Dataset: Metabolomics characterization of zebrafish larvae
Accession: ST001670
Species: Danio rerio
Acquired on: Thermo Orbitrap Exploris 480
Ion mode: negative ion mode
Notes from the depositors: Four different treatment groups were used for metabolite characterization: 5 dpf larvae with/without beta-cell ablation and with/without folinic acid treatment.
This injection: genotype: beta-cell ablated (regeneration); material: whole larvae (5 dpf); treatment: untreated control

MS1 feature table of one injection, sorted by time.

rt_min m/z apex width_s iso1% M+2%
7.43 254.123 2.8e5 3 - -
7.43 368.584 2.5e5 3 - -
7.43 348.105 2.4e5 3 - -
7.43 184.002 2.3e5 4 - -
7.43 338.989 2.3e5 7 - -
7.43 428.027 2.1e5 10 - -
7.43 333.063 2.1e5 3 - -
7.43 321.087 2.0e5 3 - -
7.43 330.879 2.0e5 3 - -
7.43 858.056 2.0e5 3 - -
7.43 232.902 2.0e5 4 - -
7.43 492.007 2.0e5 3 - -
7.43 290.099 1.8e5 3 - -
7.43 269.063 1.8e5 3 - -
7.43 241.012 1.8e5 4 - -
7.43 769.115 1.8e5 4 - -
7.43 562.164 1.8e5 4 - -
7.43 562.200 1.6e5 3 - -
7.43 198.918 1.4e5 5 - -
7.43 362.050 1.3e5 3 - -
7.44 540.054 6.2e5 4 26 -
7.44 689.149 6.1e5 4 - -
7.44 787.126 6.0e5 3 - -
7.44 246.073 4.9e5 4 - -
7.44 216.928 4.5e5 5 - -
7.44 344.005 3.8e5 5 - -
7.44 274.105 3.6e5 3 - -
7.44 377.070 3.6e5 4 - -
7.44 387.011 3.5e5 3 - -
7.44 267.962 2.9e5 4 - -
7.44 454.976 2.3e5 3 - -
7.44 317.086 2.2e5 3 - -
7.44 402.011 2.2e5 2 - -
7.44 505.012 2.0e5 3 - -
7.44 333.109 1.8e5 3 - -
7.44 305.974 1.7e5 3 - -
7.44 480.091 1.6e5 4 - -
7.44 275.017 1.4e5 5 - -
7.44 313.995 1.4e5 3 - -
7.45 217.083 6.7e5 5 - -
7.45 196.895 4.8e5 9 - -
7.45 603.965 4.6e5 4 - -
7.45 276.937 3.8e5 3 - -
7.45 318.143 3.5e5 3 - -
7.45 314.893 3.2e5 4 - -
7.45 209.030 3.1e5 9 - -
7.45 243.099 3.1e5 3 - -
7.45 723.912 3.1e5 3 - -
7.45 559.085 3.0e5 3 - -
7.45 120.032 2.7e5 4 - -
7.45 165.040 2.5e5 9 - -
7.45 342.522 2.3e5 3 - -
7.45 457.036 2.2e5 4 - -
7.45 147.959 2.2e5 15 - -
7.45 278.489 2.1e5 5 - -
7.45 415.046 1.8e5 3 - -
7.45 319.044 1.7e5 4 - -
7.45 358.066 1.6e5 5 - -
7.45 93.021 1.5e5 6 - -
7.45 296.056 1.5e5 3 - -
7.45 272.110 1.4e5 5 - -
7.45 514.081 1.3e5 5 - -
7.45 85.030 1.1e5 11 - -
7.46 227.104 5.8e5 5 - -
7.46 126.965 5.1e5 113 - -
7.46 198.983 4.5e5 7 - -
7.46 260.089 4.0e5 4 - -
7.46 442.017 4.0e5 6 - -
7.46 264.039 3.1e5 5 - -
7.46 205.989 2.7e5 3 - -
7.46 240.107 2.5e5 3 - -
7.46 344.631 1.7e5 3 - -
7.46 178.960 1.5e5 5 - -
7.46 688.146 1.4e5 3 - -
7.46 445.098 1.4e5 6 - -
7.46 205.035 1.1e5 8 - -
7.46 320.110 1.1e5 4 - -
7.46 429.684 8.4e4 3 - -
7.48 313.463 5.8e5 5 - -
7.48 219.023 4.1e5 5 - -
7.48 319.973 4.1e5 4 - -
7.48 520.004 4.1e5 6 - -
7.48 238.981 3.4e5 6 - -
7.48 302.452 2.6e5 5 - -
7.48 254.959 2.4e5 6 - -
7.48 320.452 2.0e5 4 - -
7.48 252.992 1.6e5 4 - -
7.48 294.485 1.5e5 5 - -
7.48 262.032 1.4e5 6 - -
7.48 565.961 1.4e5 3 - -
7.48 300.995 1.4e5 2 - -
7.48 199.001 1.3e5 5 - -
7.48 313.966 1.1e5 3 - -
7.48 524.482 1.1e5 3 - -
7.48 329.938 9.8e4 3 - -
7.48 327.940 9.4e4 4 - -
7.48 115.004 9.3e4 24 - -
7.48 164.957 9.1e4 7 - -
7.49 285.978 6.4e5 4 19 -
7.49 516.973 5.5e5 4 42 -
7.49 204.059 5.0e5 9 - -
7.49 445.053 4.8e5 4 - -
7.49 286.478 4.1e5 5 29 -
7.49 292.488 4.0e5 5 - -
7.49 301.475 3.6e5 5 - -
7.49 264.474 3.1e5 6 29 -
7.49 270.985 2.8e5 4 - -
7.49 196.994 2.6e5 3 - -
7.49 176.943 2.5e5 5 - -
7.49 191.067 2.0e5 4 - -
7.49 300.455 1.9e5 6 - -
7.49 337.054 1.7e5 4 - -
7.49 171.030 1.7e5 7 - -
7.49 187.010 1.7e5 10 - -
7.49 169.994 1.6e5 9 - -
7.49 280.451 1.5e5 5 - -
7.49 163.025 1.3e5 16 - -
7.49 283.264 1.2e5 12 - -
7.49 291.986 1.2e5 3 - -
7.49 602.998 1.0e5 3 - -
7.49 280.949 9.8e4 5 - -
7.49 144.049 9.4e4 3 - -
7.49 272.089 8.6e4 5 - -
7.49 573.963 8.3e4 4 - -
7.49 158.939 8.2e4 10 - -
7.49 252.924 7.9e4 12 - -
7.50 111.009 6.0e5 7 - -
7.50 319.091 5.8e5 3 - -
7.50 311.080 4.7e5 5 - -
7.50 193.024 3.7e5 18 - -
7.50 312.083 3.6e5 4 - -
7.50 202.120 2.9e5 7 - -
7.50 135.030 2.3e5 6 - -
7.50 121.033 2.1e5 9 - -
7.50 175.946 2.0e5 5 - -
7.50 569.551 2.0e5 3 - -
7.50 147.030 1.7e5 17 - -
7.50 582.576 1.4e5 3 - -
7.50 260.000 1.2e5 5 - -
7.50 70.800 9.5e4 3 - -
7.50 329.078 9.2e4 3 - -
7.50 310.578 8.9e4 5 - -
7.50 255.039 8.3e4 7 - -
7.50 415.669 8.2e4 3 - -
7.50 357.104 8.1e4 5 - -
7.50 175.025 7.9e4 6 - -
7.51 184.010 6.3e5 11 14 17
7.51 212.085 4.3e5 4 - -
7.51 635.188 4.0e5 5 - -
7.51 310.003 3.1e5 3 - -
7.51 269.089 2.7e5 6 - -
7.51 312.579 2.5e5 4 - -
7.51 623.166 2.4e5 4 - -
7.51 316.589 2.4e5 3 - -
7.51 307.998 2.2e5 3 43 -
7.51 634.184 1.8e5 3 - -
7.51 373.102 1.6e5 4 - -
7.51 735.171 1.5e5 3 - -
7.51 333.029 1.3e5 4 - -
7.51 166.995 1.3e5 10 - -
7.51 105.019 8.0e4 24 - -
7.51 543.944 7.8e4 6 - -
7.51 188.035 7.3e4 4 - -
7.52 301.953 9.2e4 8 - -
7.52 643.089 8.4e4 90 - -
7.52 478.003 7.7e4 5 - -
7.52 143.071 6.0e4 11 - -
7.53 88.988 6.5e5 3 - -
7.53 885.979 2.1e5 6 - -
7.53 281.972 2.0e5 5 - -
7.53 91.044 2.0e5 4 - -
7.53 246.489 1.6e5 5 - -
7.53 346.055 1.5e5 8 - -
7.53 329.010 1.4e5 3 - -
7.53 450.162 1.3e5 3 - -
7.53 757.004 8.4e4 4 - -
7.53 334.027 8.4e4 3 - -
7.53 735.035 6.1e4 3 - -
7.54 166.088 6.3e5 4 - -
7.54 350.107 5.8e5 4 - -
7.54 273.465 5.5e5 5 20 -
7.54 189.052 4.0e5 4 - -
7.54 240.977 3.4e5 5 - -
7.54 251.962 3.3e5 5 - -
7.54 265.068 3.2e5 4 - -
7.54 271.070 3.0e5 5 - -
7.54 300.950 2.9e5 5 33 -
7.54 159.077 2.8e5 5 - -
7.54 278.976 2.4e5 5 - -
7.54 886.135 2.0e5 4 - -
7.54 886.287 2.0e5 5 - -
7.54 261.132 1.5e5 3 - -
7.54 347.121 1.4e5 3 - -
7.54 492.982 1.4e5 5 - -
7.54 885.904 1.2e5 4 - -
7.54 659.028 1.2e5 5 - -
7.54 359.109 1.2e5 3 - -
7.54 165.085 1.2e5 3 - -
7.54 129.019 1.2e5 22 - -
7.54 134.018 1.1e5 19 - -
7.54 885.748 1.1e5 4 - -
7.54 166.094 1.1e5 4 - -
7.54 337.082 1.0e5 4 - -
7.54 212.065 9.6e4 4 - -
7.54 349.104 9.5e4 4 - -
7.54 257.474 9.0e4 5 - -
7.54 261.109 8.2e4 4 - -
7.54 202.026 7.9e4 10 - -
7.54 317.110 7.5e4 4 - -
7.54 287.484 7.3e4 3 - -
7.54 274.464 7.0e4 5 - -
7.54 257.114 6.8e4 4 - -
7.55 220.119 3.0e5 4 - -
7.55 321.060 2.5e5 9 - -
7.55 365.135 2.3e5 5 31 -
7.55 886.212 2.2e5 5 - -
7.55 203.104 2.2e5 5 - -
7.55 258.075 2.0e5 5 - -
7.55 886.059 2.0e5 5 - -
7.55 115.040 1.5e5 100 - -
7.55 355.088 1.4e5 11 - -
7.55 291.168 1.4e5 3 - -
7.55 564.952 1.3e5 5 - -
7.55 250.021 1.2e5 5 - -
7.55 146.082 1.1e5 4 - -
7.55 356.099 1.1e5 5 - -
7.55 288.051 1.1e5 3 - -
7.55 272.074 1.1e5 4 - -
7.55 203.023 9.1e4 9 - -
7.55 457.085 8.2e4 3 - -
7.55 265.995 8.0e4 3 - -
7.55 334.436 8.0e4 10 - -
7.55 306.462 7.7e4 6 - -
7.55 240.485 7.0e4 7 - -
7.55 301.109 6.6e4 7 - -
7.57 307.981 1.7e5 5 - -
7.57 281.480 1.5e5 5 - -
7.57 74.025 1.4e5 4 - -
7.57 206.103 1.2e5 5 - -
7.57 318.966 9.0e4 6 - -
7.57 886.598 6.5e4 5 - -
7.57 502.989 6.4e4 5 - -
7.59 287.125 5.6e5 5 16 -
7.59 341.076 3.9e5 5 17 -
7.59 494.001 2.0e5 3 - -
7.59 272.973 1.3e5 5 - -
7.59 287.492 8.8e4 5 - -
7.59 385.102 7.9e4 4 - -
7.60 196.036 4.3e5 18 - -
7.60 810.811 3.5e5 4 - -
7.60 173.009 3.2e5 18 - -
7.60 402.011 2.6e5 5 - -
7.60 486.220 1.8e5 3 - -
7.60 191.008 1.8e5 15 - -
7.60 217.989 1.6e5 5 - -
7.60 149.072 1.1e5 5 - -
7.60 226.128 1.1e5 5 - -
7.60 513.315 1.1e5 4 - -
7.60 809.808 1.0e5 4 - -
7.60 281.031 1.0e5 4 - -
7.60 195.114 8.5e4 4 - -
7.60 384.118 8.1e4 3 - -
7.60 323.005 7.0e4 5 - -
7.61 537.002 2.1e5 9 - -
7.61 810.310 1.8e5 5 - -
7.61 289.115 1.6e5 3 - -
7.61 256.902 9.1e4 9 - -
7.61 232.014 7.3e4 5 - -
7.61 532.158 6.8e4 4 - -
7.62 442.017 3.4e5 6 15 -
7.62 77.028 2.1e5 3 - -
7.62 271.473 2.1e5 5 30 -
7.62 196.895 2.0e5 5 - -
7.62 301.483 1.6e5 5 32 -
7.62 457.036 1.2e5 6 - -
7.62 300.992 9.8e4 5 - -
7.62 170.013 8.0e4 5 - -
7.62 216.036 7.4e4 4 - -
7.62 320.462 7.1e4 5 - -
7.62 259.070 6.3e4 5 - -
7.62 308.991 6.3e4 5 - -
7.62 536.000 5.9e4 6 - -
7.63 85.004 5.6e5 9 - -
7.63 216.028 4.1e5 6 - -
7.63 191.029 1.7e5 14 - -
7.63 303.095 7.7e4 7 - -
7.63 292.976 7.4e4 6 - -
7.63 278.983 7.1e4 9 - -
7.63 156.028 6.8e4 4 - -
7.64 88.988 4.6e5 14 - -
7.64 123.061 4.3e5 5 - -
7.64 331.128 3.6e5 4 14 -
7.64 375.153 2.7e5 5 15 -
7.64 102.020 1.7e5 41 - -
7.64 397.115 1.3e5 5 - -
7.64 136.024 1.2e5 14 - -
7.64 452.049 6.9e4 4 - -
7.64 151.040 6.0e4 62 - -
7.66 180.095 3.3e5 5 - -
7.66 189.088 2.8e5 6 - -
7.67 439.097 5.5e5 5 23 10
7.67 164.039 3.3e5 6 - -
7.67 893.844 2.5e5 4 158 -
7.67 181.107 2.4e5 5 - -
7.67 365.134 2.3e5 5 - -
7.67 452.121 1.4e5 5 - -
7.67 893.342 1.3e5 5 - -
7.67 280.088 1.2e5 5 - -
7.67 389.168 8.6e4 5 - -
7.67 457.131 7.3e4 5 - -
7.67 187.109 7.2e4 3 - -
7.68 402.165 5.2e5 3 15 -
7.68 518.143 4.1e5 5 - -
7.68 175.072 1.6e5 5 - -
7.68 336.510 1.2e5 6 - -
7.68 294.077 1.0e5 5 - -
7.68 191.011 8.8e4 12 - -
7.68 517.140 8.0e4 5 - -
7.68 505.119 6.8e4 5 - -
7.69 341.109 1.5e5 5 - -
7.69 408.206 1.1e5 6 - -
7.70 286.081 2.5e5 5 - -
7.70 265.021 1.8e5 7 - -
7.70 329.087 1.4e5 5 - -
7.70 280.995 1.2e5 7 - -
7.70 298.142 1.0e5 3 - -
7.70 301.117 9.7e4 3 - -
7.70 80.002 9.3e4 11 - -
7.70 257.091 9.2e4 4 - -
7.70 287.074 8.2e4 6 - -
7.70 213.049 8.0e4 12 - -
7.70 303.051 7.0e4 6 - -
7.70 437.102 6.5e4 4 - -
7.71 128.035 6.4e5 6 - -
7.71 109.041 3.9e5 6 7 -
7.71 438.105 3.8e5 5 - -
7.71 151.069 3.1e5 6 - -
7.71 313.113 3.0e5 5 - -
7.71 146.059 2.9e5 5 - -
7.71 120.032 2.5e5 7 - -
7.71 312.026 2.2e5 5 - -
7.71 250.050 2.0e5 7 - -
7.71 134.062 1.8e5 5 - -
7.71 323.078 1.2e5 5 - -
7.71 403.195 9.5e4 5 - -
7.71 125.036 9.1e4 6 - -
7.71 373.209 8.7e4 5 - -
7.71 335.139 8.0e4 4 - -
7.71 101.072 7.3e4 7 - -
7.71 97.041 7.1e4 12 - -
7.71 84.045 6.1e4 7 - -
7.72 642.092 1.4e5 73 - -
7.72 220.062 1.0e5 5 - -
7.73 106.040 1.0e5 6 - -
7.73 182.059 7.9e4 7 - -
7.73 229.060 7.3e4 7 - -
7.73 383.115 6.7e4 7 - -
7.75 191.031 1.1e5 9 - -
7.76 287.101 3.3e5 5 9 -
7.76 272.087 1.1e5 3 - -
7.76 256.130 1.0e5 4 - -
7.76 255.139 9.7e4 5 - -
7.76 838.350 9.6e4 6 - -
7.76 211.109 9.6e4 3 - -
7.76 671.272 8.4e4 5 - -
7.76 257.070 6.8e4 5 - -
7.76 416.215 6.4e4 5 - -
7.77 202.012 2.8e5 6 - -
7.77 108.042 1.1e5 5 - -
7.77 186.038 7.7e4 5 - -
7.77 258.038 6.3e4 7 - -
7.77 677.275 6.0e4 7 - -
7.78 265.056 2.6e5 7 - -
7.78 272.065 1.2e5 5 - -
7.78 647.265 1.2e5 7 - -
7.79 648.268 4.7e5 7 10 -
7.79 647.767 2.9e5 6 13 -
7.79 229.023 2.9e5 7 - -
7.79 678.279 1.8e5 5 - -
7.79 374.075 1.7e5 7 - -
7.79 161.057 1.1e5 5 - -
7.79 677.777 1.1e5 6 - -
7.79 275.094 1.0e5 8 - -
7.79 387.200 9.7e4 4 - -
7.79 314.113 7.5e4 7 - -
7.79 639.263 6.8e4 5 - -
7.79 696.754 6.0e4 4 131 -
7.80 85.004 5.0e5 3 - -
7.80 137.054 2.6e5 7 - -
7.81 113.036 1.2e5 7 - -
7.83 342.120 2.5e5 5 16 -
7.83 384.098 2.2e5 5 16 -
7.83 120.032 2.1e5 7 - -
7.83 239.077 2.0e5 5 - -
7.83 222.062 1.9e5 5 - -
7.83 87.009 1.2e5 41 - -
7.83 365.051 9.9e4 29 - -
7.83 784.826 9.4e4 5 - -
7.83 119.017 8.1e4 65 - -
7.83 729.295 6.2e4 6 - -
